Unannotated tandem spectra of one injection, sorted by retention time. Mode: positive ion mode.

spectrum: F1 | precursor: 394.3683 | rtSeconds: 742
mass/charge Intensity
106.069 73
107.093 41
117.075 33
134.102 177
135.122 48
139.061 25
140.999 36
166.995 24
171.008 32
173.115 40
181.053 22
184.086 40
184.990 32
191.118 35
197.958 48
199.014 33
228.121 30
243.135 31
248.001 40
253.130 31
264.282 32
265.285 27
272.886 27
299.108 23
305.210 28
313.187 24
322.271 34
323.276 98
324.277 22
326.759 43
337.295 34
341.163 44
349.196 26
374.328 33
383.106 44
394.368 999
$$$$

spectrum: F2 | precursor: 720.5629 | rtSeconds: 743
mass/charge Intensity
105.071 42
107.085 39
109.102 22
119.086 29
121.101 54
125.000 35
129.055 21
133.103 60
143.084 22
149.133 20
157.100 39
159.116 25
161.135 30
171.119 42
175.113 23
175.149 36
177.167 24
184.075 999
185.077 74
191.181 29
201.165 37
203.181 64
213.163 22
261.262 28
266.287 77
269.227 67
279.272 93
287.243 22
330.281 45
361.277 584
364.266 157
438.300 21
576.520 31
577.515 36
583.515 39
720.561 51
$$$$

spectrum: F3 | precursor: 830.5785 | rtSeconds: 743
mass/charge Intensity
50.039 26
104.108 29
123.112 30
124.998 35
135.112 43
145.108 33
146.981 212
184.075 999
185.073 27
186.078 27
195.118 35
203.188 31
265.255 36
269.081 34
339.290 41
363.051 27
383.925 34
387.294 26
393.289 28
468.243 27
489.242 52
503.336 28
504.336 38
606.576 27
625.522 39
626.528 34
647.508 289
648.515 134
648.808 27
649.520 52
650.514 29
686.622 27
771.499 269
772.504 101
829.062 31
830.577 221
$$$$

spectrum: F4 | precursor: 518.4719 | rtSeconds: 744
mass/charge Intensity
93.064 27
163.110 33
163.140 55
165.149 42
184.066 42
189.044 40
196.159 52
198.958 40
212.893 37
236.222 43
243.270 47
245.205 36
250.167 40
250.240 74
251.246 49
257.259 36
262.241 999
263.247 372
264.182 27
264.251 108
265.261 62
280.257 305
280.308 29
281.250 41
281.258 35
282.263 53
329.843 27
338.283 42
391.927 28
456.350 33
463.238 32
463.337 39
471.394 31
515.319 35
516.335 38
518.475 87
$$$$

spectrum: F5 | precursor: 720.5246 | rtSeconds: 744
mass/charge Intensity
109.096 30
119.079 28
121.094 20
124.994 32
129.070 21
131.080 30
133.095 47
145.095 32
147.107 44
157.092 35
159.110 22
161.093 21
161.126 39
171.107 44
175.138 28
184.065 999
185.069 65
185.125 33
199.143 20
203.171 102
261.242 23
266.273 63
269.214 61
279.257 73
284.280 35
287.228 28
330.267 36
361.259 579
364.247 141
438.282 25
576.479 33
577.490 44
583.485 55
720.519 54
$$$$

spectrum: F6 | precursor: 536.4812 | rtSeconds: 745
mass/charge Intensity
250.241 101
251.245 29
262.242 999
263.245 184
264.254 40
280.250 132
281.254 34
518.474 23
$$$$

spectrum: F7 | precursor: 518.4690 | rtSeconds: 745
mass/charge Intensity
93.066 72
97.077 52
103.052 70
123.118 71
126.979 74
135.104 83
147.111 81
180.869 70
184.064 140
223.046 50
236.224 62
237.168 50
240.092 71
240.227 72
247.072 56
250.241 207
251.242 100
256.252 83
262.241 999
262.300 51
263.245 154
264.250 142
271.107 72
280.251 243
281.260 87
294.308 52
308.246 83
337.192 39
347.164 59
350.308 50
355.799 51
501.467 54
502.291 43
504.311 50
515.329 54
$$$$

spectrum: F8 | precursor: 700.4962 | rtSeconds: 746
mass/charge Intensity
93.063 69
95.080 69
105.067 50
107.079 94
111.085 46
121.097 73
122.098 43
123.082 43
123.109 66
133.095 59
135.109 79
147.109 63
149.090 49
151.180 51
154.122 45
155.002 88
161.118 53
163.136 55
257.234 43
263.225 54
266.268 132
267.270 74
279.253 157
306.260 59
311.241 55
313.261 233
337.258 999
338.261 360
339.271 79
364.244 229
365.253 54
388.236 59
559.481 84
560.480 67
561.493 52
562.504 46
$$$$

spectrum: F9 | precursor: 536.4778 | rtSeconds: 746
mass/charge Intensity
236.223 108
250.240 115
252.254 29
262.240 999
263.244 184
264.255 163
265.260 34
280.249 172
281.257 39
282.267 27
518.477 32
$$$$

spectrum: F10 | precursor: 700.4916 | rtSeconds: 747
mass/charge Intensity
95.080 27
102.059 32
109.095 64
121.097 41
125.090 30
127.158 31
133.094 43
135.109 69
137.125 42
147.108 54
149.160 28
153.116 38
161.124 39
165.154 27
177.151 39
184.061 45
220.201 33
227.023 28
263.220 56
264.227 33
265.238 56
266.269 122
279.252 200
280.263 40
307.265 45
313.258 110
337.257 999
338.259 199
339.271 129
364.242 245
365.243 35
365.265 47
438.278 44
559.478 54
560.481 61
561.488 52
$$$$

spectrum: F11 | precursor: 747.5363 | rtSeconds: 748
mass/charge Intensity
95.081 49
107.079 70
109.095 48
117.062 43
119.079 49
121.094 67
129.045 43
129.061 40
131.079 42
133.093 65
135.108 75
145.092 58
147.108 68
161.124 47
175.139 48
184.064 926
185.065 55
201.152 62
203.169 140
204.172 46
267.250 41
269.213 62
292.283 84
305.269 55
330.263 38
361.255 999
362.259 113
364.241 38
387.270 255
390.257 229
391.261 45
603.500 94
605.518 288
606.521 116
609.496 125
610.497 47
$$$$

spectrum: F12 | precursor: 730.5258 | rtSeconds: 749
mass/charge Intensity
95.083 33
106.067 34
109.094 45
121.096 36
135.108 64
137.124 36
138.046 45
139.107 37
147.108 34
184.062 999
263.224 56
264.311 39
265.235 52
294.297 46
307.283 49
327.010 35
327.265 66
330.259 38
333.265 37
337.251 247
338.256 57
339.269 485
339.331 35
340.115 45
340.276 63
341.279 51
363.262 51
367.303 69
390.255 57
392.263 57
586.492 117
588.243 35
589.485 315
589.854 33
590.486 188
591.501 70
$$$$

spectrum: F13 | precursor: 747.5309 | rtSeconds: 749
mass/charge Intensity
95.079 48
107.078 73
109.093 64
119.078 51
121.094 66
129.048 47
131.078 37
133.093 62
135.108 86
147.107 69
157.090 40
161.125 37
171.107 59
175.137 47
184.062 999
185.067 68
187.138 37
203.166 103
265.234 42
269.210 100
292.281 76
305.267 58
310.290 67
361.253 963
362.257 121
364.237 64
385.255 47
387.266 153
390.253 266
464.284 34
603.500 57
604.502 40
605.518 230
606.518 75
609.489 120
610.498 34
$$$$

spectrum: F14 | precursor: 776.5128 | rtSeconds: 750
mass/charge Intensity
109.093 86
117.063 48
133.095 72
135.110 60
145.092 71
146.973 402
155.003 50
161.121 71
161.203 46
163.141 55
173.012 51
184.062 999
185.065 81
305.271 51
339.271 58
356.281 53
361.255 55
385.250 183
386.256 68
387.267 484
388.271 175
389.281 89
390.256 208
464.290 50
575.468 148
589.479 51
597.452 565
631.512 57
633.476 55
633.536 68
635.500 64
639.513 46
721.436 351
730.457 65
773.482 76
773.567 50
$$$$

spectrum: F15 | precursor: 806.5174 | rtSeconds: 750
mass/charge Intensity
124.990 23
146.972 258
184.061 999
185.063 53
601.479 72
602.489 33
623.461 147
624.465 65
747.447 113
748.450 71
806.520 171
$$$$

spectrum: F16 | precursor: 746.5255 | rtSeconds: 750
mass/charge Intensity
95.078 30
105.061 21
107.078 22
117.060 23
119.077 36
121.094 38
133.093 30
135.107 36
143.077 27
147.106 23
161.121 21
163.137 21
171.107 25
184.061 999
185.064 39
186.062 30
203.167 65
263.218 23
265.239 27
269.206 24
279.250 21
287.217 30
292.283 34
361.251 373
385.246 41
387.264 71
390.252 95
464.282 33
602.483 74
603.496 52
604.503 37
605.516 174
606.518 82
607.508 32
609.484 67
746.527 68
$$$$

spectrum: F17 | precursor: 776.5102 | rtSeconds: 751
mass/charge Intensity
93.061 92
104.098 82
109.092 94
119.076 86
123.108 85
131.076 112
146.972 503
147.110 108
155.004 83
163.997 146
175.136 77
184.061 999
185.061 86
292.281 96
293.284 135
307.277 98
337.244 79
339.264 80
356.272 92
361.250 140
385.248 98
386.251 86
387.262 559
388.266 325
389.280 291
390.254 202
420.297 126
575.462 220
597.450 568
634.541 82
636.506 81
637.523 93
639.523 78
721.432 346
730.430 92
731.484 88
$$$$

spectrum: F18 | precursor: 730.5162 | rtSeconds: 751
mass/charge Intensity
93.062 83
95.075 80
96.080 69
97.094 98
107.077 91
109.093 217
110.096 80
111.108 95
123.107 118
136.121 76
147.108 85
175.147 87
184.060 999
185.059 69
245.212 80
253.240 77
264.255 155
289.268 67
294.298 143
306.258 260
307.280 176
308.282 129
309.296 76
337.251 270
338.250 125
339.266 886
340.267 264
341.275 93
364.239 91
367.297 145
392.266 147
586.490 75
589.484 730
590.483 395
591.495 64
592.498 70
$$$$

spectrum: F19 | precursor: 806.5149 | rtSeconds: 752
mass/charge Intensity
124.991 30
146.971 340
184.061 999
185.063 58
601.478 87
602.478 39
623.459 155
624.465 76
625.466 30
747.442 141
748.451 75
749.453 27
806.515 189
$$$$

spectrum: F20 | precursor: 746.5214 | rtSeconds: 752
mass/charge Intensity
95.079 26
109.092 23
123.107 24
124.991 20
133.091 41
135.107 28
147.108 29
184.061 999
185.063 33
186.062 22
203.165 26
265.231 24
266.263 24
292.280 40
361.249 223
387.261 27
390.250 59
464.286 22
602.481 23
603.489 25
605.510 160
606.513 50
609.476 42
746.522 69
$$$$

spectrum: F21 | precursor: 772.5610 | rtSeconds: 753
mass/charge Intensity
107.076 51
109.092 45
120.960 63
123.103 46
124.989 46
129.048 31
133.094 34
161.088 31
163.996 46
184.060 999
185.064 103
186.065 70
186.124 39
305.256 42
336.259 37
337.260 45
339.268 68
358.301 31
387.265 135
389.284 37
390.251 64
443.218 36
589.479 40
602.448 33
609.485 37
627.499 81
628.497 126
629.506 191
630.509 48
631.453 40
631.521 110
632.521 42
635.498 32
729.424 38
730.441 101
769.537 37
$$$$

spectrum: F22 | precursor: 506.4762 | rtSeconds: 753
mass/charge Intensity
85.992 32
89.038 38
97.098 39
108.084 31
111.095 31
121.095 42
135.118 35
142.153 32
155.063 40
155.105 37
156.172 30
164.133 31
165.163 35
203.165 31
205.017 34
211.182 35
218.968 33
236.236 41
238.243 153
239.245 57
248.220 38
250.244 999
251.247 310
256.250 31
257.254 35
264.262 158
265.261 51
268.254 166
269.255 90
369.797 42
393.442 32
463.391 34
464.504 36
476.463 34
503.305 36
506.476 31
$$$$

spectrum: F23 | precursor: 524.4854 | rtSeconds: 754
mass/charge Intensity
236.228 24
238.244 117
239.248 26
250.244 999
251.247 197
264.258 55
268.254 161
269.255 44
506.477 24
$$$$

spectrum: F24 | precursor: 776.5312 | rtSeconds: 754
mass/charge Intensity
95.078 91
121.098 120
131.080 82
133.093 75
135.109 78
146.976 300
149.089 88
173.131 76
184.065 999
185.124 117
271.248 70
292.301 63
306.269 76
337.256 67
339.278 94
361.262 219
385.256 75
386.265 114
387.274 699
388.279 315
389.291 190
390.260 186
392.280 70
416.278 75
420.294 62
463.203 79
464.290 65
597.465 261
598.455 72
632.561 97
633.496 93
635.523 65
637.528 125
721.454 373
774.497 99
774.602 63
$$$$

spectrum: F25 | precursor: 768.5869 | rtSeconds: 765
mass/charge Intensity
95.088 30
109.104 28
121.106 21
131.089 26
133.105 39
137.136 25
175.156 22
184.080 999
185.083 34
203.184 78
267.277 37
330.290 44
341.317 276
342.322 96
361.285 39
395.331 24
627.558 632
628.562 332
629.561 66
630.566 25
$$$$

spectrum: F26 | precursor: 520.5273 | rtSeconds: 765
mass/charge Intensity
92.937 85
108.089 64
121.108 88
133.104 80
135.097 87
137.045 75
165.078 85
165.167 84
169.022 60
191.194 47
212.250 80
219.028 65
219.072 61
229.184 92
252.279 220
253.287 51
260.122 50
262.265 72
264.279 999
265.283 362
265.325 78
266.282 91
271.153 138
278.233 90
282.289 337
283.296 84
284.284 57
291.119 54
392.190 72
436.432 48
439.853 54
441.819 82
459.819 64
491.261 55
516.759 53
517.410 117
$$$$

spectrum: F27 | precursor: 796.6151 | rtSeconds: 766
mass/charge Intensity
119.084 47
121.101 39
125.000 53
126.008 33
135.125 32
139.077 31
145.105 32
146.985 51
165.009 36
166.071 33
183.810 57
184.079 999
185.082 103
287.144 31
310.321 61
323.953 33
334.870 37
358.325 34
359.155 35
381.039 29
419.234 29
433.269 29
434.338 33
503.359 29
544.349 33
611.519 44
612.526 34
653.482 30
653.578 130
654.578 75
747.539 32
749.600 28
784.654 34
793.625 43
794.541 31
796.618 52
$$$$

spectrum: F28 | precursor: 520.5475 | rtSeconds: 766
mass/charge Intensity
91.057 29
96.085 25
97.111 29
105.078 24
125.140 31
135.127 30
172.178 22
179.173 35
184.092 32
189.140 25
192.843 25
211.219 23
211.904 24
215.105 26
245.794 24
252.287 173
253.294 57
254.284 27
256.275 54
257.282 25
258.023 26
263.909 23
264.287 999
265.291 304
266.288 29
267.161 31
280.283 23
281.136 24
281.282 31
282.299 280
283.296 51
298.237 27
298.289 28
461.287 24
475.484 29
520.555 42
$$$$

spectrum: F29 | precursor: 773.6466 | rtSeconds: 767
mass/charge Intensity
119.090 29
157.121 20
184.086 999
185.090 82
186.091 26
270.250 25
341.334 55
342.330 103
343.336 44
344.343 23
392.327 36
627.571 31
628.582 116
629.587 138
630.596 50
631.610 28
$$$$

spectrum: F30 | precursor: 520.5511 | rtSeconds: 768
mass/charge Intensity
252.289 106
264.288 999
265.293 164
266.297 27
282.300 160
283.306 47
490.539 20
520.550 31
$$$$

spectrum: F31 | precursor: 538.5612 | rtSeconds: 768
mass/charge Intensity
252.288 124
253.291 20
264.290 999
265.293 190
266.296 21
282.301 158
283.303 29
520.550 29
$$$$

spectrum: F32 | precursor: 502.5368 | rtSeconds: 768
mass/charge Intensity
97.072 56
119.097 50
121.075 60
135.089 72
177.107 51
182.040 67
199.145 50
233.168 35
236.259 55
238.099 56
256.280 65
264.290 999
265.290 199
266.290 111
289.799 45
335.280 50
371.323 44
425.448 40
445.395 52
454.440 46
457.309 42
487.424 55
$$$$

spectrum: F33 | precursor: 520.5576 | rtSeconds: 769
mass/charge Intensity
236.257 27
252.290 125
264.291 999
265.294 217
282.303 164
283.307 35
$$$$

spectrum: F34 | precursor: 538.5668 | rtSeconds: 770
mass/charge Intensity
236.257 30
252.290 184
253.293 33
256.285 24
264.293 999
264.823 22
265.295 287
266.297 23
282.303 254
283.306 41
520.554 35
$$$$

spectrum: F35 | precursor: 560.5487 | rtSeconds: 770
mass/charge Intensity
123.126 19
125.104 37
135.124 30
186.804 20
216.088 28
239.203 32
289.801 22
302.150 16
306.304 19
322.250 20
329.333 26
345.346 26
347.321 31
404.041 30
439.474 29
443.299 22
459.172 19
467.044 17
468.902 20
497.796 19
500.293 22
502.531 15
516.473 23
539.853 20
541.684 29
542.591 16
543.532 47
552.443 20
553.790 16
557.609 19
558.492 16
558.558 34
560.548 999
$$$$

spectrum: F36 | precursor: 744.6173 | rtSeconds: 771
mass/charge Intensity
109.109 44
111.129 47
113.107 54
123.126 52
125.010 95
137.142 120
149.149 48
151.128 51
160.822 51
165.172 94
166.184 45
167.158 47
184.088 473
185.091 116
215.168 47
231.188 45
247.259 46
263.253 72
265.271 108
267.285 73
306.304 66
308.317 63
309.331 70
319.306 50
530.384 47
578.563 53
601.568 74
602.558 65
603.584 999
604.438 46
604.591 339
604.710 43
605.602 188
605.734 41
606.597 66
664.091 47
$$$$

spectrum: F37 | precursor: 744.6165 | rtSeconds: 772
mass/charge Intensity
93.076 30
95.092 27
109.110 37
119.095 31
121.107 42
123.126 41
129.122 28
135.126 41
137.148 29
153.102 26
163.161 26
177.178 32
184.088 456
185.096 26
189.177 28
221.170 27
263.256 47
265.276 65
306.306 60
307.303 35
310.334 37
322.331 34
323.332 27
337.296 31
339.321 60
396.124 29
480.382 27
528.313 26
601.558 54
603.585 999
603.705 36
604.589 416
605.596 154
606.605 60
740.557 27
742.627 47
$$$$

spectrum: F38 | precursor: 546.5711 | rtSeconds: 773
mass/charge Intensity
82.083 140
86.106 109
97.108 138
101.087 153
131.095 80
164.912 92
169.136 101
180.161 86
207.955 111
236.264 84
243.195 111
250.281 117
252.292 119
262.275 999
262.325 92
267.844 124
280.294 264
281.303 115
282.297 239
289.317 90
307.293 86
319.163 88
324.265 92
424.013 82
433.261 117
435.436 92
443.228 80
494.051 92
506.353 82
528.532 92
529.547 78
532.538 80
543.442 86
543.474 82
543.550 101
544.481 94
$$$$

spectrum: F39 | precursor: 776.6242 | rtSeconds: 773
mass/charge Intensity
60.942 93
95.091 99
105.075 95
117.065 102
121.112 157
129.084 90
131.094 118
133.112 155
135.090 96
147.123 93
155.028 107
161.113 127
184.088 999
185.091 180
186.095 98
201.179 96
222.103 102
289.321 93
293.253 101
294.338 141
307.322 239
312.359 126
320.791 105
335.359 95
361.303 119
382.339 93
385.306 906
386.310 419
387.320 138
392.319 385
393.330 175
491.333 104
575.542 96
635.568 107
635.618 126
738.665 101
$$$$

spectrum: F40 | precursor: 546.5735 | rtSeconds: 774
mass/charge Intensity
91.058 45
93.920 50
95.091 44
105.076 41
112.093 45
135.134 49
147.124 42
184.089 101
199.144 49
233.252 55
235.114 55
247.218 39
250.215 46
250.275 132
251.279 41
253.303 44
260.071 40
262.092 43
262.275 999
263.276 286
263.923 44
264.290 196
265.295 50
266.295 58
280.290 253
281.306 51
282.302 96
284.331 44
412.013 47
441.324 55
488.506 44
498.286 43
501.157 41
507.255 53
528.557 39
529.561 56
$$$$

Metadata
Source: Homo sapiens
Acquired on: maXis
Sample: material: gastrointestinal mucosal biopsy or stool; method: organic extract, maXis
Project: Human dataset
Repository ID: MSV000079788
